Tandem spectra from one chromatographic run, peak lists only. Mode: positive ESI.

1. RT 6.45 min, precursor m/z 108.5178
# ProductMz	Height
77.998	2141
87.004	9999
95.005	1295
96.002	845
96.082	394

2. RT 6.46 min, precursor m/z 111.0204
# ProductMz	Height
78.998	3447
83.996	911
87.004	4802
88.004	8398
89.002	2413
92.900	665
93.003	1847
96.009	690
97.010	9999
98.007	3523
98.999	813
99.010	813
100.011	985
106.014	2265
109.016	2069

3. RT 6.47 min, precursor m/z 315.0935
# ProductMz	Height
181.084	895
191.000	4216
191.999	821
207.033	4187
209.013	1781
223.066	3994
224.065	1494
225.044	9999
226.045	3154
227.026	1670
227.041	1595
248.993	1540
267.001	1042
281.051	1512
283.056	1070
299.061	4936
300.061	1402
301.055	738

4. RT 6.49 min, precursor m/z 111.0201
# ProductMz	Height
77.942	365
77.997	586
78.999	3650
79.995	1073
83.996	1991
87.002	1593
88.004	9027
89.003	852
96.009	1051
96.985	354
97.010	9999
98.006	2434
98.961	409
99.011	752
100.014	863
106.016	2334
109.018	365
111.021	376

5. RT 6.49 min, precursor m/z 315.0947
# ProductMz	Height
191.001	3984
207.033	4858
209.011	1755
223.064	4253
225.044	8095
226.045	1420
227.027	1324
248.990	1660
249.993	1268
265.019	2364
267.001	3789
268.001	883
281.051	3415
283.040	2622
285.029	1039
299.063	9999
300.064	4343
301.058	1805

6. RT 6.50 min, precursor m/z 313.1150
# ProductMz	Height
191.002	4050
207.033	5078
208.033	1221
209.011	3794
223.064	4091
224.065	728
225.043	9999
226.045	2195
250.991	923
264.989	831
265.030	1169
266.998	3681
281.048	1159
282.050	851
283.033	2390
299.063	9867
300.065	1036
301.053	1446

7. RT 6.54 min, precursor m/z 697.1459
# ProductMz	Height
84.043	1254
179.070	1485
197.055	1947
197.074	1286
211.096	1452
214.125	1485
305.177	1254
319.148	1352
321.127	1617
327.972	1319
347.192	1254
350.280	1848
357.147	1286
382.207	1387
386.195	1518
645.771	1254
695.436	1352
697.148	9999

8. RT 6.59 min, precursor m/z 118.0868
# ProductMz	Height
96.514	380
118.087	9999

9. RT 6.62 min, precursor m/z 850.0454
# ProductMz	Height
151.115	680
156.106	737
161.986	723
175.991	723
181.084	1317
197.081	977
227.926	1544
228.933	1304
251.133	666
263.941	708
299.256	2082
299.924	1388
415.209	878
494.986	652
676.993	666
807.994	9999
809.006	1445
850.053	864

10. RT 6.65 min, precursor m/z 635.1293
# ProductMz	Height
116.985	379
120.078	398
123.043	555
157.084	388
174.990	398
181.082	361
207.032	527
225.061	342
249.069	398
253.106	472
255.064	352
269.135	352
277.137	352
312.901	444
363.189	453
464.240	463
501.273	361
635.131	9999

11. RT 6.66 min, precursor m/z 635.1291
# ProductMz	Height
97.065	1763
115.078	1033
129.009	907
138.061	983
163.084	907
166.127	957
189.086	983
192.093	1133
196.107	932
197.075	1637
221.113	1461
233.074	1033
268.114	1058
283.115	1008
305.119	907
408.250	932
633.297	983
635.131	9999

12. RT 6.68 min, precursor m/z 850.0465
# ProductMz	Height
137.060	589
175.991	601
225.928	829
227.927	601
230.925	1009
245.933	601
247.009	589
254.977	637
299.260	1166
325.164	589
359.953	685
431.205	601
451.952	829
475.168	601
675.978	793
808.007	9999
808.998	937
847.432	997

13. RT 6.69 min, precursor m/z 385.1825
# ProductMz	Height
123.080	934
133.015	1332
137.059	1038
149.048	1194
191.002	4533
206.999	900
207.032	9896
209.014	4567
223.064	4309
225.044	9999
248.991	1782
255.123	2370
268.977	1142
281.050	1263
283.031	1471
299.059	2180
341.003	1003
385.182	2335

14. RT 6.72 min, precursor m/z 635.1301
# ProductMz	Height
97.067	320
102.069	344
107.085	328
139.002	312
179.069	352
207.032	360
209.077	568
211.086	352
239.132	376
255.120	344
265.105	336
277.145	376
321.136	552
597.289	328
632.300	480
633.315	392
633.374	456
635.130	9999

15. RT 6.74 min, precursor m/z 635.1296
# ProductMz	Height
97.064	529
99.044	315
157.043	322
184.989	308
197.085	451
207.097	508
220.105	601
237.107	401
269.102	300
313.163	308
327.125	329
329.158	365
355.993	336
391.290	329
402.985	358
445.281	322
633.350	622
635.130	9999

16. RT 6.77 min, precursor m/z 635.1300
# ProductMz	Height
123.043	1048
151.035	366
151.149	540
181.087	540
182.082	631
183.064	428
187.075	458
197.079	509
224.073	397
253.953	397
256.128	478
271.121	733
309.170	438
344.966	377
391.205	458
405.213	387
631.299	489
635.129	9999

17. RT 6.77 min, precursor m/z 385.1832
# ProductMz	Height
121.063	812
123.041	1695
137.058	1550
149.045	2971
153.090	782
164.078	1044
183.062	1362
190.998	2842
207.032	6664
209.011	3740
223.064	5288
225.042	9999
227.019	768
265.022	1014
281.054	1493
299.062	4130
383.276	797
385.178	1695

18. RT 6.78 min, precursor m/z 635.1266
# ProductMz	Height
123.040	879
123.080	254
137.061	458
156.105	250
165.051	282
179.072	421
181.084	342
205.026	250
223.068	268
227.064	338
249.113	231
289.163	236
329.161	486
417.023	245
633.301	296
633.411	241
633.460	356
635.130	9999

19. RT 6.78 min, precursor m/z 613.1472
# ProductMz	Height
191.002	3535
207.033	2428
223.063	9999
224.066	1786
225.043	4929
255.130	2678
266.997	4570
285.010	2644
299.060	3999
341.036	1964
355.071	5571
369.157	2214
371.111	4536
373.077	2856
384.952	1821
429.090	6108
430.099	1821
610.369	2071

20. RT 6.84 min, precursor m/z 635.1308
# ProductMz	Height
99.079	400
169.056	472
181.084	873
197.081	616
209.077	565
215.174	472
255.117	411
277.230	544
292.158	637
307.237	442
355.168	534
476.484	431
601.295	482
626.971	472
631.372	462
633.344	524
633.436	637
635.130	9999

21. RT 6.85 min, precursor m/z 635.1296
# ProductMz	Height
123.042	203
183.067	118
188.978	123
191.071	168
197.074	166
207.036	228
225.047	128
226.046	113
268.986	131
307.161	115
309.130	138
311.177	131
345.151	183
351.192	141
430.088	118
431.080	233
633.431	173
635.130	9999

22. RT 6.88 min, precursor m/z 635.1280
# ProductMz	Height
137.060	391
169.088	384
191.977	384
195.098	319
198.112	297
201.010	312
211.091	341
213.046	304
249.074	297
307.153	413
327.105	297
345.144	348
347.189	406
461.310	304
566.322	384
633.291	377
633.461	616
635.129	9999

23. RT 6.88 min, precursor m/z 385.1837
# ProductMz	Height
95.049	1390
149.042	2469
151.025	2386
151.068	1349
178.967	1245
180.981	1307
190.999	5229
197.081	2551
207.032	5995
209.011	4253
223.063	4834
225.042	9999
227.022	3154
267.001	2448
281.052	2199
299.059	3423
383.174	1307
385.184	3340

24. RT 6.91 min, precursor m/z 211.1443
# ProductMz	Height
86.097	2939
98.061	1145
99.041	1183
100.971	1106
123.116	1297
133.106	1106
135.083	1527
139.007	878
153.163	1832
155.149	878
167.154	763
174.012	1069
183.152	992
193.133	1374
200.984	992
211.146	9999

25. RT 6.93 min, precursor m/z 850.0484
# ProductMz	Height
181.084	1369
212.913	925
223.093	1032
227.927	1672
245.935	1957
253.107	1459
299.266	1085
300.266	1282
357.156	1618
451.966	943
543.958	1388
675.975	1369
676.980	1050
693.999	1334
733.279	925
807.996	9999
809.006	1334
850.053	3469

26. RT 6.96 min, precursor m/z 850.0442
# ProductMz	Height
123.042	1252
167.938	1252
228.913	939
235.150	906
243.943	906
245.930	939
246.918	1516
253.098	1417
299.264	1037
406.249	906
413.185	989
413.213	1103
485.240	989
563.964	1103
675.985	1202
807.994	9999
809.014	1828
850.042	1351

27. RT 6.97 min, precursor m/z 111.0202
# ProductMz	Height
78.999	2593
79.996	545
81.035	187
82.998	240
83.997	1085
84.944	187
84.996	690
87.006	657
88.005	7060
89.002	1481
90.003	272
96.010	449
97.009	9999
98.006	2180
98.996	422
100.013	935
106.015	2502
109.021	460

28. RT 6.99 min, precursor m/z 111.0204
# ProductMz	Height
78.000	1180
79.000	4821
79.996	740
83.996	2475
84.998	953
87.002	939
88.004	9999
89.001	4096
90.988	555
93.003	597
94.000	612
97.009	8608
98.006	4865
98.998	1166
100.013	2106
101.010	626
106.016	2063
107.013	1180

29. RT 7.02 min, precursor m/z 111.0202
# ProductMz	Height
78.999	3303
79.995	833
83.998	1135
87.004	1073
88.004	5908
89.002	2176
92.007	521
92.999	458
97.009	9999
97.133	406
98.006	1198
98.996	375
99.005	438
100.013	583
101.013	1031
106.017	1104
109.017	396
111.019	375

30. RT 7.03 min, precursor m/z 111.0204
# ProductMz	Height
78.999	5073
79.997	1853
83.997	1366
84.947	345
88.004	8149
89.003	2553
90.001	475
93.003	962
96.011	392
97.010	9999
98.007	1900
98.961	428
99.947	499
100.013	570
101.010	1140
106.014	3383
107.016	404
109.018	736

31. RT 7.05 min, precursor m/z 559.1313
# ProductMz	Height
191.002	131
207.034	253
209.023	121
223.066	138
224.067	146
225.054	209
226.055	110
227.042	163
268.989	140
283.069	110
299.071	118
301.061	334
355.072	95
356.072	121
357.067	374
371.103	187
373.104	352
559.132	9999

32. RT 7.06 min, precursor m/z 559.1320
# ProductMz	Height
192.996	104
207.032	196
208.033	135
209.029	129
223.065	295
225.052	188
227.040	219
268.999	111
283.048	111
287.008	110
299.064	88
301.062	125
355.070	116
357.067	334
372.105	88
373.099	252
374.103	93
559.133	9999

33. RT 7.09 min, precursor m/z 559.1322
# ProductMz	Height
191.003	116
207.034	252
209.030	287
223.065	197
224.065	202
225.056	210
226.044	192
227.042	144
250.987	102
300.062	125
301.060	104
355.072	208
356.074	115
357.069	435
358.069	149
371.109	138
373.102	312
559.132	9999

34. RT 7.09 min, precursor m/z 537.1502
# ProductMz	Height
191.001	1598
207.033	2461
209.012	757
223.064	4838
224.065	1040
225.044	3713
250.968	834
265.021	817
267.000	2600
281.052	1899
285.011	2287
299.062	2863
355.071	9999
356.071	3325
357.069	1655
371.102	4340
372.105	1132
373.098	890

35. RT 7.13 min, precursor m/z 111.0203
# ProductMz	Height
78.998	1590
79.996	471
83.997	2734
87.004	1640
88.004	9999
89.000	1387
92.003	382
92.986	356
93.002	445
96.009	407
97.010	8178
98.003	4033
98.978	547
100.013	1438
101.010	687
106.014	3906
107.013	1323
109.019	1832

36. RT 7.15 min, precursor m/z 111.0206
# ProductMz	Height
75.927	312
78.999	6108
79.997	1421
82.074	424
83.998	1858
84.994	424
86.940	474
87.005	823
88.005	9999
89.003	4277
97.010	9301
98.005	3254
99.016	611
100.013	1296
101.012	910
101.948	224
106.015	2580
109.019	710

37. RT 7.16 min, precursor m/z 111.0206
# ProductMz	Height
77.998	511
78.999	5180
79.996	2568
83.997	2732
87.005	676
87.094	555
88.004	9999
89.001	3032
90.002	511
93.001	1201
97.010	7070
98.006	2973
98.997	676
99.016	540
99.947	540
100.014	916
101.012	1141
106.013	2221

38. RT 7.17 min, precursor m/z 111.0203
# ProductMz	Height
77.999	464
78.998	3845
79.996	984
83.997	1681
87.004	483
88.004	9730
89.002	2353
91.006	513
92.004	587
93.003	605
97.009	9999
98.005	2824
100.011	972
101.012	1052
106.015	4516
107.012	904
109.015	746
111.019	599

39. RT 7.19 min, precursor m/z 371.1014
# ProductMz	Height
89.058	1160
91.059	1247
97.066	1728
115.075	1094
127.075	1334
149.048	1554
209.075	1444
268.984	1444
279.121	1247
281.049	1750
285.009	6147
286.011	1728
355.072	9999
356.067	1750
357.080	2253
369.150	2145
369.185	4594
369.401	1094

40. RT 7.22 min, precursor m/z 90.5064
# ProductMz	Height
79.000	2700
83.997	2773
87.008	5986
88.004	9999
88.106	2920

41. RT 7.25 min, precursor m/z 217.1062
# ProductMz	Height
97.066	1260
99.115	813
126.972	1138
133.930	1178
135.922	772
157.026	1544
157.090	529
159.061	854
161.956	1341
163.102	1382
182.075	1504
192.973	1097
202.102	488
217.107	9999

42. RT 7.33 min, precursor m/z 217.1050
# ProductMz	Height
132.091	1232
133.928	417
135.908	459
140.115	647
153.943	376
170.059	647
171.114	626
174.066	751
203.020	626
217.106	9999

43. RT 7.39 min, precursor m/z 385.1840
# ProductMz	Height
121.062	3576
123.041	5126
149.046	8105
162.966	4567
167.055	4741
181.086	6894
191.003	5605
207.032	9999
209.008	5903
223.065	3103
225.047	7284
237.116	2932
248.987	2802
253.110	2844
299.069	4785
383.170	7411
383.207	3491
385.182	6596

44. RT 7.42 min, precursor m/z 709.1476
# ProductMz	Height
97.066	749
101.059	813
111.080	673
123.041	1156
165.053	1360
181.086	864
193.130	622
209.077	661
225.179	686
237.112	635
253.121	762
265.103	622
371.168	724
397.176	953
431.096	749
706.365	610
707.369	813
709.153	9999

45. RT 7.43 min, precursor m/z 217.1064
# ProductMz	Height
124.086	1382
128.145	823
135.924	1177
139.109	382
160.115	970
171.995	970
217.106	9999

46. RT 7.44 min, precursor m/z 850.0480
# ProductMz	Height
137.057	1272
160.038	691
171.108	622
175.989	926
211.095	899
216.952	843
227.929	760
228.909	788
239.914	691
299.261	1051
405.310	719
443.222	664
523.945	664
675.981	1494
695.983	913
808.004	9999
809.003	2959
850.055	636

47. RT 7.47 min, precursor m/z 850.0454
# ProductMz	Height
137.058	990
181.084	973
183.070	891
225.926	1056
235.128	957
236.956	924
243.943	1122
245.937	1452
299.261	1286
319.931	1172
419.185	875
589.270	842
655.972	1172
675.976	1600
808.004	9999
809.008	3596
809.069	891
810.007	842

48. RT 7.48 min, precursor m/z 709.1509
# ProductMz	Height
111.079	373
123.119	355
155.069	385
179.105	392
181.081	336
205.090	323
237.111	417
303.127	336
329.158	578
345.166	361
349.134	323
359.038	417
431.091	516
706.365	355
707.371	361
707.420	398
707.501	491
709.152	9999

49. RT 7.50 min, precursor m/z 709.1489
# ProductMz	Height
99.077	421
120.158	469
123.042	736
125.058	461
137.057	485
157.090	510
162.965	405
183.058	437
275.162	405
329.157	671
351.143	396
387.197	437
399.177	429
429.079	542
706.384	558
707.333	510
707.380	502
709.149	9999

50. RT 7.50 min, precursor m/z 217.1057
# ProductMz	Height
92.903	1207
111.044	724
116.971	1689
135.929	1517
156.995	1413
169.062	1689
171.991	1241
174.959	828
178.079	517
201.092	897
217.105	9999

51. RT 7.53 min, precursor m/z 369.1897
# ProductMz	Height
105.034	1981
123.044	2766
125.094	1981
176.039	2165
177.092	1981
191.110	2212
195.099	2212
209.082	4148
232.130	2212
237.118	2534
267.003	4055
268.974	3872
285.010	3503
355.070	4101
356.083	3872
367.168	2995
367.202	2995
369.187	9999

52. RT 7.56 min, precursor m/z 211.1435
# ProductMz	Height
81.072	1388
86.097	1306
112.075	1632
115.090	1673
119.052	1714
121.104	1999
122.096	1388
140.983	857
150.065	1020
151.096	1183
151.116	1632
175.996	1632
183.144	1020
194.000	1510
195.175	1673
200.867	1061
211.142	9999

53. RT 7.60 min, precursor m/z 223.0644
# ProductMz	Height
117.008	785
132.953	841
133.012	1159
135.981	654
137.963	991
151.028	897
173.043	691
176.984	691
182.961	1103
190.063	729
191.001	6728
200.966	1140
207.035	9438
207.084	860
208.036	1644
209.016	3066
210.013	1084
223.064	9999

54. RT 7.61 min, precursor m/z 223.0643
# ProductMz	Height
102.951	731
118.995	831
133.013	945
133.977	587
138.091	516
160.951	1246
174.967	544
190.999	7089
192.002	1604
192.050	702
196.974	1189
200.974	1791
207.033	9999
208.033	2593
209.011	3166
211.014	1031
213.053	802
223.065	7719

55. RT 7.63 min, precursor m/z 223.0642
# ProductMz	Height
86.976	707
109.104	750
120.091	664
151.023	1169
160.955	2077
162.971	952
163.037	620
169.069	765
182.960	1341
189.017	851
189.123	620
191.002	4140
191.996	952
200.975	2453
207.032	9999
208.032	4299
209.013	4863
223.063	8022

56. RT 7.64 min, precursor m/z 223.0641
# ProductMz	Height
133.014	847
153.977	712
154.063	814
156.979	1000
167.054	712
175.982	1051
182.961	2135
190.017	678
191.001	6591
191.999	1203
200.974	2304
205.160	678
207.032	9999
208.035	1051
209.011	4831
210.016	2169
211.008	1152
223.063	7831

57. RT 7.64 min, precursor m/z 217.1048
# ProductMz	Height
111.045	657
113.109	1313
133.930	597
135.918	597
144.056	1164
146.059	1194
153.934	1015
177.095	716
181.088	448
207.016	746
217.104	9999

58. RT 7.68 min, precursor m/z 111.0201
# ProductMz	Height
78.999	2990
79.996	2298
83.997	1404
87.003	396
88.005	9999
89.003	3613
94.001	464
97.009	9423
97.952	396
98.006	4030
98.960	793
99.009	442
100.015	2129
101.010	442
104.952	306
106.014	5014
107.014	578
111.017	578

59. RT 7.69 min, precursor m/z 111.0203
# ProductMz	Height
77.998	396
78.999	4379
79.996	1055
83.997	738
84.945	514
87.003	738
88.005	7294
89.005	2335
93.001	475
97.009	9999
98.006	2005
98.962	396
98.999	660
100.013	1886
101.016	1069
106.016	1477
107.016	449
108.053	396

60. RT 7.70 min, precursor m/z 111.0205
# ProductMz	Height
77.936	372
78.999	4853
79.998	2309
83.996	1350
87.003	1243
88.004	9999
89.003	2466
89.937	254
91.994	392
93.001	284
97.010	7641
98.003	2407
99.005	342
100.011	1496
101.012	1037
106.014	2573
107.020	509
109.017	1047

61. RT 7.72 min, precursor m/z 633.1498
# ProductMz	Height
191.002	92
223.063	190
224.063	190
225.049	185
226.046	156
281.051	104
287.007	131
299.060	105
301.065	125
355.070	225
356.071	138
357.072	334
371.101	136
372.098	149
373.102	320
374.106	99
431.093	98
633.151	9999

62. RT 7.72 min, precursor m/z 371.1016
# ProductMz	Height
91.058	2314
149.042	807
206.995	747
222.934	760
225.042	734
248.990	1107
250.969	927
267.002	3755
268.980	2322
281.051	1681
285.010	9999
286.014	1294
287.008	894
299.060	1634
355.071	9174
356.072	2241
357.068	1200
369.193	767

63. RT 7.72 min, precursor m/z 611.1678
# ProductMz	Height
149.045	1091
191.001	1340
207.033	3449
223.065	4108
224.065	1111
225.043	4104
267.000	3457
281.052	1774
285.010	3091
299.063	2429
355.071	9999
356.073	3117
357.069	1455
359.029	1471
371.102	6996
372.103	2430
373.098	1356
429.090	1656

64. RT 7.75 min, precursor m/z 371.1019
# ProductMz	Height
91.056	1037
222.937	937
248.989	1426
250.970	1061
251.967	978
265.023	1143
266.999	3430
267.997	884
268.980	2568
281.049	1019
283.030	919
285.010	7045
286.012	2009
287.012	1172
299.064	1361
355.071	9999
356.076	2617
357.072	1090

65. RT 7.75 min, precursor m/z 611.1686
# ProductMz	Height
149.046	965
207.033	2627
223.063	4570
225.044	3527
250.969	1031
267.000	3137
281.055	1090
285.008	2634
299.065	2196
355.070	9999
356.072	2661
357.068	1457
359.027	1207
371.102	5053
372.103	1970
373.097	1509
429.091	1716
445.120	1045

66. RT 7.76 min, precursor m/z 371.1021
# ProductMz	Height
91.058	2844
123.083	2507
125.024	1521
149.044	1465
178.969	1915
248.987	1549
250.963	1549
267.000	2337
268.009	2507
270.957	1577
281.056	1465
283.033	2197
285.013	9999
297.151	1577
355.072	7914
356.072	2253
357.068	1465
369.185	3266

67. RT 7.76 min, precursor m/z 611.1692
# ProductMz	Height
190.999	1549
223.064	4543
225.043	6337
248.985	1567
266.998	2763
267.121	1478
268.976	1532
281.049	1655
285.007	2868
286.008	1620
299.066	2483
355.068	9999
356.074	4611
357.072	4472
371.102	7904
372.105	2641
429.087	2218
609.361	6796

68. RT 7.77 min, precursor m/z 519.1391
# ProductMz	Height
97.063	3833
113.060	2541
147.068	3916
149.044	8290
151.042	3542
167.055	8876
168.052	2666
183.066	3833
221.082	2876
257.110	2624
299.060	7875
314.929	3208
326.968	3415
344.987	4624
345.974	3916
415.035	9999
517.257	7748
517.424	2666

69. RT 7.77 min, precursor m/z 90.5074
# ProductMz	Height
78.999	2221
83.997	2037
84.944	833
87.003	1080
88.006	9999

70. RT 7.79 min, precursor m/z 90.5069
# ProductMz	Height
74.995	1365
77.998	1328
78.998	2656
83.982	1439
85.932	1291
88.003	9999
89.000	1439

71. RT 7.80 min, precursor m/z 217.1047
# ProductMz	Height
101.061	1066
105.068	663
118.085	1095
124.083	1037
133.929	2046
135.927	1584
144.104	1066
145.970	1009
151.112	720
167.107	547
171.042	1643
182.128	547
189.102	605
192.969	749
194.963	951
217.107	9999

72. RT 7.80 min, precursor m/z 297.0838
# ProductMz	Height
109.062	2583
113.064	2084
181.085	3874
191.002	4834
207.029	2500
221.115	2417
222.149	2250
225.048	6415
248.986	2959
249.988	2375
265.018	4665
266.999	5331
281.055	9999
282.053	6293
283.027	4126
295.115	6542
295.149	6957
295.184	3584

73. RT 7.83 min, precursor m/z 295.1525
# ProductMz	Height
83.090	3142
123.041	7787
136.047	2929
167.079	2500
172.995	2500
177.089	4428
194.997	2500
195.101	4284
225.043	6000
239.133	2571
265.022	7001
275.161	2500
279.230	4072
282.051	3786
283.031	9355
293.138	5288
293.174	7426
295.154	9999

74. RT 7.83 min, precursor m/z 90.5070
# ProductMz	Height
78.966	1163
78.999	2658
83.996	1196
87.003	997
88.003	9999
88.089	964
88.996	1329

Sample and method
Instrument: maXis
Run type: blank
Method: maXis
Title: UCSF E lenta cultures of 30 isolates
